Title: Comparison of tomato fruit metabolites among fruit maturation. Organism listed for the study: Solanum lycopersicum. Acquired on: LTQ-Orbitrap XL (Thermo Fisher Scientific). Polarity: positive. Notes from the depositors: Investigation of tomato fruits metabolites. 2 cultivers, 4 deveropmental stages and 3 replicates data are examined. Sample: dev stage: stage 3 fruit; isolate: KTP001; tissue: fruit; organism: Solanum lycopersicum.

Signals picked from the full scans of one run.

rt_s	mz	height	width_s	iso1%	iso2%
13	102.091	1.1e6	26	-	-
19	158.003	4.9e5	30	-	-
40	110.007	6.7e5	10	-	-
42	102.091	8.9e5	11	-	-
43	223.989	1.3e7	6	-	-
43	111.009	5.4e6	6	6	4
43	225.987	3.8e6	6	10	6
43	152.036	3.7e6	7	8	5
43	224.990	3.7e6	6	9	11
43	125.986	3.4e6	7	4	-
43	146.165	3.2e6	7	10	-
43	182.962	2.8e6	4	-	-
43	242.000	2.4e6	6	26	30
43	265.016	2.2e6	6	26	31
43	239.967	1.6e6	6	14	14
43	268.948	1.3e6	6	-	-
43	382.928	1.2e6	6	36	57
43	198.940	1.2e6	6	12	12
43	243.020	1.1e6	6	28	31
43	167.013	1.0e6	6	-	-
43	284.047	7.1e5	6	23	30
43	410.923	6.7e5	5	42	44
43	423.955	5.8e5	5	-	-
43	171.992	5.3e5	6	-	-
43	270.945	4.9e5	6	20	-
43	123.040	4.8e5	5	-	-
43	269.949	4.7e5	6	-	-
43	169.046	4.1e5	7	-	-
43	201.974	4.1e5	6	-	-
43	337.969	3.7e5	5	-	-
45	110.009	4.2e7	3	3	15
45	151.035	2.9e7	6	13	14
45	156.014	5.6e6	5	4	14
45	170.066	5.6e6	5	7	13
45	128.019	3.9e6	5	3	15
45	114.988	2.4e6	6	11	13
45	129.040	2.2e6	6	4	15
45	200.973	2.0e6	6	3	27
45	132.998	1.5e6	6	12	15
45	105.003	1.1e6	6	-	-
